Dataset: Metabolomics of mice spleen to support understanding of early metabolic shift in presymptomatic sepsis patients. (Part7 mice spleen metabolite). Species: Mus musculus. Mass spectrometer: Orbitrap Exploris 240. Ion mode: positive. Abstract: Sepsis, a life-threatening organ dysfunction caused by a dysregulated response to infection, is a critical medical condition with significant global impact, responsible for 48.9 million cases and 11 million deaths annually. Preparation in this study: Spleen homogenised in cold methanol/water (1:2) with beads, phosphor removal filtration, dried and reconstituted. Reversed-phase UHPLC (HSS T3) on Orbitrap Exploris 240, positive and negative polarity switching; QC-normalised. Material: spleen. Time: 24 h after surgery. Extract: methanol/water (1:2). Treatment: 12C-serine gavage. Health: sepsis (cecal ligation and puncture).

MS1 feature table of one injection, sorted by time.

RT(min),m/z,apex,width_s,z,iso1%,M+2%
4.44,656.018,5.3e5,3,-,-,-
4.44,469.900,5.1e5,2,-,-,-
4.44,782.495,4.6e5,3,-,-,-
4.44,656.221,4.2e5,3,-,-,-
4.44,491.570,3.7e5,4,-,-,-
4.44,388.231,3.4e5,3,-,-,-
4.44,469.699,2.9e5,3,-,-,-
4.46,104.053,2.1e6,3,-,-,-
4.46,310.522,1.5e6,3,3,45,-
4.46,219.098,1.4e6,3,-,-,-
4.46,233.113,1.4e6,3,-,-,-
4.46,158.154,1.1e6,3,-,-,-
4.46,465.280,9.2e5,3,-,-,-
4.46,665.662,4.7e5,3,2,62,-
4.46,665.913,3.8e5,3,-,-,-
4.46,159.076,3.4e5,3,-,-,-
4.46,622.403,3.0e5,3,-,-,-
4.47,328.169,1.9e6,3,2,36,-
4.47,345.224,1.5e6,3,-,-,-
4.47,614.252,1.3e6,3,-,-,-
4.47,331.209,1.2e6,3,-,-,-
4.47,614.395,1.1e6,3,-,-,-
4.47,716.459,7.2e5,3,-,-,-
4.47,614.109,6.8e5,5,-,-,-
4.47,276.119,6.7e5,3,-,-,-
4.47,716.292,5.5e5,3,3,112,-
4.47,537.471,3.8e5,3,-,-,-
4.47,537.596,3.7e5,3,-,-,-
4.47,614.682,3.6e5,3,-,-,-
4.47,537.722,3.2e5,3,-,-,-
4.47,655.331,2.9e5,3,-,-,-
4.48,614.538,6.4e5,3,-,-,-
4.48,637.163,6.1e5,3,-,-,-
4.48,258.108,5.9e5,3,-,-,-
4.48,728.043,5.7e5,3,-,-,-
4.48,636.913,5.3e5,2,2,41,-
4.48,637.289,4.8e5,3,-,-,-
4.48,727.899,4.0e5,2,-,-,-
4.48,258.095,3.5e5,3,-,-,-
4.49,404.251,2.3e6,2,-,-,-
4.49,204.087,1.6e6,3,-,-,-
4.49,337.714,1.6e6,3,-,-,-
4.49,236.113,1.2e6,3,-,-,-
4.49,675.424,8.2e5,3,-,-,-
4.49,562.854,7.9e5,3,-,-,-
4.49,675.223,7.3e5,3,-,-,-
4.49,186.076,6.4e5,3,-,-,-
4.49,637.038,6.1e5,3,-,-,-
4.49,675.625,5.3e5,3,-,-,-
4.49,457.277,4.7e5,2,-,-,-
4.49,675.024,4.3e5,3,-,-,-
4.49,843.777,4.3e5,3,-,-,-
4.49,562.687,3.4e5,3,-,-,-
4.49,566.480,3.4e5,3,-,-,-
4.50,466.277,2.7e6,3,1,24,-
4.50,260.197,1.0e6,3,-,-,-
4.50,152.057,4.3e5,3,-,-,-
4.50,356.193,4.0e5,3,-,-,-
4.50,681.026,3.2e5,3,-,-,-
4.50,567.524,3.1e5,3,3,67,-
4.51,279.101,2.6e6,3,-,-,-
4.51,213.123,1.7e6,19,-,-,-
4.51,274.187,1.4e6,3,-,-,-
4.51,613.160,1.3e6,3,-,-,-
4.51,430.259,1.1e6,3,-,-,-
4.51,331.234,8.5e5,2,-,-,-
4.51,641.415,7.4e5,3,-,-,-
4.51,513.333,6.7e5,2,-,-,-
4.51,641.164,5.9e5,2,2,82,-
4.51,445.255,5.4e5,3,-,-,-
4.51,645.638,4.9e5,3,-,-,-
4.51,645.526,2.9e5,4,-,-,-
4.52,282.120,2.1e6,3,-,-,-
4.52,355.544,1.5e6,3,-,-,-
4.52,249.108,1.2e6,3,-,-,-
4.52,448.252,5.5e5,2,-,-,-
4.52,289.150,5.3e5,3,-,-,-
4.52,342.698,3.1e5,2,-,-,-
4.52,645.749,2.8e5,3,-,-,-
4.53,649.000,9.7e5,5,-,-,-
4.53,213.134,9.2e5,3,-,-,-
4.53,648.918,7.5e5,3,3,85,-
4.53,649.084,7.3e5,3,-,-,-
4.53,708.000,7.1e5,3,-,-,-
4.53,708.092,5.0e5,3,-,-,-
4.53,599.231,4.6e5,3,-,-,-
4.53,707.909,4.1e5,4,-,-,-
4.53,708.182,4.1e5,3,-,-,-
4.53,464.290,3.9e5,3,-,-,-
4.53,599.309,3.7e5,3,-,-,-
4.53,599.155,3.7e5,4,-,-,-
4.53,708.273,3.4e5,3,-,-,-
4.53,660.176,3.1e5,3,-,-,-
4.54,458.236,2.4e6,4,1,22,-
4.54,659.672,1.1e6,3,-,-,-
4.54,552.312,8.4e5,3,-,-,-
4.54,659.756,7.4e5,3,-,-,-
4.54,375.224,7.1e5,3,-,-,-
4.54,659.839,6.3e5,3,-,-,-
4.54,389.240,6.0e5,3,-,-,-
4.54,649.168,6.0e5,4,-,-,-
4.54,609.161,4.8e5,4,-,-,-
4.54,609.006,4.5e5,3,-,-,-
4.54,649.335,4.1e5,3,-,-,-
4.54,660.007,4.1e5,3,-,-,-
4.54,609.083,4.0e5,3,-,-,-
4.54,707.818,3.9e5,3,-,-,-
4.54,719.641,3.9e5,3,-,-,-
4.54,719.733,3.9e5,3,-,-,-
4.54,778.598,3.3e5,3,-,-,-
4.54,385.237,3.0e5,3,-,-,-
4.54,609.237,2.8e5,3,-,-,-
4.56,247.129,2.7e6,4,1,18,-
4.56,288.155,1.5e6,6,1,12,-
4.56,480.285,1.1e6,3,2,51,-
4.56,265.687,7.7e5,3,-,-,-
4.56,719.824,4.5e5,3,-,-,-
4.56,659.589,4.0e5,3,3,100,-
4.56,766.998,3.2e5,3,-,-,-
4.56,767.248,3.0e5,3,-,-,-
4.56,719.551,3.0e5,3,-,-,-
4.57,208.653,2.0e6,3,-,-,-
4.57,290.171,1.2e6,3,-,-,-
4.57,416.298,1.1e6,3,-,-,-
4.57,244.129,8.4e5,3,-,-,-
4.57,200.139,8.3e5,2,-,-,-
4.57,675.417,7.7e5,3,-,-,-
4.57,245.113,7.3e5,3,-,-,-
4.57,562.848,7.1e5,3,3,63,-
4.57,675.016,6.8e5,4,-,-,-
4.57,675.217,6.7e5,3,-,-,-
4.57,562.681,5.5e5,2,3,117,-
4.57,843.768,4.8e5,3,2,86,-
4.57,844.019,4.5e5,3,-,-,-
4.57,319.161,4.5e5,3,-,-,-
4.57,675.618,3.9e5,3,-,-,-
4.57,173.092,3.2e5,5,-,-,-
4.57,673.431,3.0e5,3,3,86,-
4.57,638.411,2.9e5,4,-,-,-
4.58,619.876,1.4e6,3,-,-,-
4.58,619.625,1.2e6,3,2,92,-
4.58,620.378,4.6e5,3,-,-,-
4.58,319.521,4.2e5,3,-,-,-
4.58,495.901,3.2e5,2,-,-,-
4.59,310.140,2.2e6,3,-,-,-
4.59,229.118,2.1e6,3,-,-,-
4.59,297.108,1.8e6,3,-,-,-
4.59,408.190,1.5e6,3,2,38,-
4.59,197.090,1.2e6,3,-,-,-
4.59,290.135,1.2e6,3,-,-,-
4.59,143.081,9.0e5,3,-,-,-
4.59,712.965,7.9e5,3,-,-,-
4.59,272.124,6.6e5,3,-,-,-
4.59,713.216,5.8e5,3,-,-,-
4.59,657.902,5.0e5,3,-,-,-
4.59,115.087,4.7e5,3,-,-,-
4.59,826.166,4.2e5,2,-,-,-
4.59,407.686,4.1e5,3,-,-,-
4.59,586.556,3.6e5,2,-,-,-
4.59,712.715,3.4e5,3,-,-,-
4.59,496.102,3.4e5,3,-,-,-
4.60,283.129,2.4e6,3,-,-,-
4.60,346.172,1.7e6,3,-,-,-
4.60,666.189,1.0e6,3,2,104,-
4.60,648.632,1.0e6,3,-,-,-
4.60,249.108,9.2e5,3,-,-,-
4.60,648.382,8.1e5,2,2,94,-
4.60,533.153,6.8e5,3,-,-,-
4.60,368.154,6.2e5,3,-,-,-
4.60,347.229,6.0e5,3,-,-,-
4.60,573.141,6.0e5,3,-,-,-
4.60,215.139,4.8e5,3,-,-,-
4.60,618.607,4.5e5,3,-,-,-
4.60,374.240,4.3e5,3,-,-,-
4.60,284.122,4.0e5,3,-,-,-
4.60,519.308,3.8e5,3,-,-,-
4.60,618.407,3.6e5,3,-,-,-
4.60,649.133,3.3e5,3,-,-,-
4.60,772.756,3.2e5,3,-,-,-
4.60,407.250,3.1e5,3,-,-,-
4.60,724.150,3.1e5,3,-,-,-
4.60,723.982,3.0e5,3,3,116,-
4.61,86.096,1.7e6,3,-,-,-
4.61,666.440,1.4e6,3,-,-,-
4.61,540.986,1.2e6,3,3,98,-
4.61,533.353,1.2e6,3,-,-,-
4.61,340.198,7.7e5,2,-,-,-
4.61,649.799,6.0e5,3,-,-,-
4.61,666.941,5.6e5,3,-,-,-
4.61,461.272,5.5e5,3,-,-,-
4.61,255.132,5.4e5,3,-,-,-
4.61,649.597,5.0e5,3,-,-,-
4.61,533.754,4.3e5,3,-,-,-
4.61,345.002,4.2e5,2,-,-,-
4.61,620.844,3.7e5,2,-,-,-
4.61,683.164,3.6e5,3,-,-,-
4.61,317.197,3.3e5,3,-,-,-
4.62,150.058,1.1e6,3,-,-,-
4.62,112.050,7.1e5,3,-,-,-
4.62,259.092,6.2e5,3,-,-,-
4.62,338.075,5.7e5,3,-,-,-
4.62,509.833,5.1e5,2,2,71,-
4.62,510.083,4.9e5,3,-,-,-
4.62,679.442,3.5e5,3,-,-,-
4.62,402.246,3.2e5,3,-,-,-
4.63,331.234,1.6e6,3,-,-,-
4.63,277.103,1.5e6,3,-,-,-
4.63,90.055,1.2e6,3,-,-,-
4.63,222.656,9.0e5,3,-,-,-
4.63,292.151,7.8e5,3,-,-,-
4.63,219.098,6.8e5,3,-,-,-
4.63,546.324,6.7e5,3,-,-,-
4.63,470.965,6.5e5,3,3,77,-
4.63,258.174,4.9e5,4,-,-,-
4.63,130.050,4.2e5,3,-,-,-
4.63,379.711,3.6e5,3,-,-,-
4.63,660.370,3.3e5,3,-,-,-
4.64,332.076,1.5e6,3,-,-,-
4.64,564.665,8.9e5,3,3,87,-
4.64,630.397,7.8e5,3,-,-,-
4.64,296.172,7.5e5,3,-,-,-
4.64,286.187,6.3e5,3,-,-,-
4.64,524.997,3.6e5,3,3,147,-
4.64,613.855,3.3e5,3,-,-,-
4.65,629.996,1.3e6,3,-,-,-
4.65,630.196,1.2e6,3,-,-,-
4.65,787.494,8.1e5,3,-,-,-
4.65,787.243,8.0e5,3,2,60,-
4.65,629.795,8.0e5,3,-,-,-
4.65,525.164,5.5e5,4,3,62,-
4.65,261.090,5.5e5,3,-,-,-
4.65,86.060,4.2e5,3,-,-,-
4.65,786.992,4.2e5,3,1,55,-
4.65,630.597,4.0e5,3,-,-,-
4.65,644.203,3.8e5,3,-,-,-
4.65,614.105,3.2e5,3,-,-,-
4.65,424.001,2.8e5,3,-,-,-
4.67,506.955,2.7e6,3,3,81,-
4.67,373.256,1.3e6,3,-,-,-
4.67,759.929,1.1e6,2,2,82,-
4.67,667.409,6.2e5,2,-,-,-
4.67,598.535,5.4e5,3,-,-,-
4.67,667.208,5.3e5,3,-,-,-
4.67,612.066,5.2e5,3,-,-,-
4.67,248.653,3.7e5,3,-,-,-
4.67,556.175,3.6e5,3,-,-,-
4.67,667.608,3.4e5,3,-,-,-
4.67,317.218,3.1e5,3,-,-,-
4.67,612.233,3.1e5,3,-,-,-
4.67,734.277,3.0e5,3,-,-,-
4.67,632.798,3.0e5,3,-,-,-
4.67,644.404,2.9e5,3,-,-,-
4.67,162.076,2.8e5,3,-,-,-
4.68,339.660,1.1e6,3,-,-,-
4.68,697.789,8.5e5,3,3,82,-
4.68,694.954,6.4e5,3,-,-,-
4.68,837.548,6.3e5,3,-,-,-
4.68,598.393,5.9e5,3,-,-,-
4.68,598.249,5.3e5,3,-,-,-
4.68,837.346,4.3e5,3,-,-,-
4.68,375.235,4.3e5,3,-,-,-
4.68,837.146,4.2e5,3,-,-,-
4.68,697.621,4.2e5,3,3,168,-
4.68,595.963,3.9e5,3,-,-,-
4.68,598.679,3.5e5,3,-,-,-
4.68,694.788,3.2e5,3,3,107,-
4.68,632.999,2.8e5,3,-,-,-
4.69,235.129,2.0e6,3,-,-,-
4.69,767.908,1.2e6,2,-,-,-
4.69,204.087,9.9e5,3,-,-,-
4.69,593.173,7.9e5,3,-,-,-
4.69,740.964,7.7e5,3,2,53,-
4.69,604.578,7.4e5,3,-,-,-
4.69,604.377,6.9e5,3,-,-,-
4.69,598.310,6.7e5,2,-,-,-
4.69,236.113,5.8e5,3,-,-,-
4.69,755.219,5.7e5,4,2,67,-
4.69,593.374,5.2e5,3,-,-,-
4.69,317.182,4.3e5,3,-,-,-
4.69,604.778,4.2e5,4,-,-,-
4.69,754.970,4.0e5,3,2,135,-
4.69,258.095,3.5e5,3,-,-,-
4.69,186.076,3.1e5,3,-,-,-
4.69,595.676,2.8e5,3,-,-,-
4.70,335.177,1.3e6,3,-,-,-
4.70,265.085,1.3e6,3,-,-,-
4.70,303.166,1.1e6,3,-,-,-
4.70,222.656,1.1e6,3,-,-,-
4.70,592.973,1.0e6,3,-,-,-
4.70,406.220,6.9e5,3,-,-,-
4.70,592.772,6.6e5,3,-,-,-
4.70,740.713,5.1e5,3,2,127,-
4.71,559.320,1.3e6,3,-,-,-
4.71,265.687,8.4e5,3,-,-,-
4.71,344.062,7.6e5,3,-,-,-
4.71,607.180,6.1e5,3,-,-,-
4.71,758.723,4.4e5,3,-,-,-
4.71,607.381,4.2e5,4,-,-,-
4.71,371.744,4.2e5,3,-,-,-
4.71,642.514,3.9e5,6,-,-,-
4.72,580.021,1.5e6,3,-,-,-
4.72,568.976,1.3e6,3,-,-,-
4.72,706.365,1.1e6,4,-,-,-
4.72,642.241,1.1e6,3,-,-,-
4.72,579.854,1.1e6,3,3,94,-
4.72,706.466,1.1e6,4,-,-,-
4.72,869.528,9.6e5,3,-,-,-
4.72,398.227,9.3e5,3,-,-,-
4.72,696.225,8.9e5,3,-,-,-
4.72,642.151,8.1e5,3,-,-,-
4.72,398.478,7.8e5,3,-,-,-
4.72,579.687,7.0e5,3,-,-,-
4.72,569.645,6.6e5,3,-,-,-
4.72,642.060,5.9e5,3,-,-,-
4.72,124.052,4.7e5,3,-,-,-
4.72,630.988,4.6e5,3,-,-,-
4.72,580.356,4.4e5,3,-,-,-
4.72,706.064,4.2e5,4,-,-,-
4.72,735.818,3.4e5,3,-,-,-
4.72,630.844,3.3e5,3,-,-,-
4.72,758.974,3.1e5,3,-,-,-
4.72,635.141,3.0e5,3,-,-,-
4.72,203.103,2.9e5,3,-,-,-
4.72,882.580,2.9e5,3,-,-,-
4.72,497.305,2.8e5,3,-,-,-
4.73,695.624,1.7e6,3,-,-,-
4.73,695.824,1.6e6,3,-,-,-
4.73,696.025,1.3e6,3,-,-,-
4.73,695.422,1.2e6,3,-,-,-
4.73,245.113,1.1e6,3,-,-,-
4.73,652.582,1.1e6,3,-,-,-
4.73,706.265,9.5e5,4,-,-,-
4.73,643.724,8.9e5,3,-,-,-
4.73,815.476,8.7e5,3,2,55,-
4.73,652.784,8.1e5,3,1,56,-
4.73,706.165,7.5e5,4,2,63,-
4.73,652.382,7.5e5,3,-,-,-
4.73,869.277,7.4e5,3,2,80,-
4.73,784.738,6.7e5,3,-,-,-
4.73,706.566,6.5e5,3,-,-,-
4.73,263.124,6.3e5,3,-,-,-
4.73,715.135,6.3e5,3,-,-,-
4.73,719.070,5.8e5,3,-,-,-
4.73,719.171,5.7e5,3,-,-,-
4.73,643.924,5.4e5,3,-,-,-
4.73,784.627,5.1e5,4,-,-,-
4.73,869.026,5.0e5,3,-,-,-
4.73,653.701,5.0e5,3,-,-,-
4.73,718.971,4.9e5,3,2,70,-
4.73,784.516,4.9e5,3,3,100,-
4.73,416.262,4.9e5,3,-,-,-
4.73,653.974,4.9e5,5,-,-,-
4.73,643.622,4.8e5,3,-,-,-
4.73,815.225,4.7e5,3,2,146,-
4.73,311.624,4.6e5,3,-,-,-
4.73,581.079,4.2e5,3,-,-,-
4.73,642.424,4.1e5,5,-,-,-
4.73,641.968,4.0e5,3,-,-,-
4.73,90.055,4.0e5,4,-,-,-
4.73,588.723,3.9e5,3,-,-,-
4.73,799.078,3.8e5,3,-,-,-
4.73,804.400,3.1e5,3,-,-,-
4.73,185.165,3.0e5,4,-,-,-
4.73,653.184,3.0e5,3,-,-,-
4.73,714.916,2.9e5,4,3,185,-
4.73,643.521,2.9e5,3,-,-,-
4.74,251.106,2.4e6,3,-,-,-
4.74,645.643,1.4e6,3,-,-,-
4.74,726.098,1.4e6,4,-,-,-
4.74,645.532,1.2e6,3,3,75,-
4.74,726.222,1.1e6,3,-,-,-
4.74,726.348,9.5e5,3,-,-,-
4.74,645.420,7.4e5,4,3,117,-
4.74,725.972,7.4e5,3,2,91,-
4.74,652.984,7.2e5,3,-,-,-
4.74,643.823,7.0e5,4,-,-,-
4.74,719.271,6.9e5,3,-,-,-
4.74,715.024,6.6e5,3,3,75,-
4.74,829.967,5.9e5,3,-,-,-
4.74,676.608,5.7e5,3,-,-,-
4.74,829.681,5.7e5,3,-,-,-
4.74,653.884,5.5e5,4,-,-,-
4.74,676.439,5.1e5,3,-,-,-
4.74,719.373,5.1e5,3,-,-,-
4.74,726.599,5.1e5,4,-,-,-
4.74,396.222,4.9e5,3,-,-,-
4.74,645.978,4.7e5,3,-,-,-
4.74,829.826,4.7e5,3,-,-,-
4.74,669.437,4.3e5,3,-,-,-
4.74,798.968,3.9e5,3,-,-,-
4.74,811.527,3.9e5,3,-,-,-
4.74,798.855,3.8e5,3,-,-,-
4.74,736.481,3.8e5,3,-,-,-
4.74,656.729,3.7e5,5,-,-,-
4.74,654.066,3.6e5,3,-,-,-
4.74,811.727,3.4e5,3,-,-,-
4.74,669.348,3.4e5,5,-,-,-
4.74,656.629,3.3e5,3,-,-,-
4.74,580.979,3.3e5,3,-,-,-
4.74,729.363,3.2e5,4,-,-,-
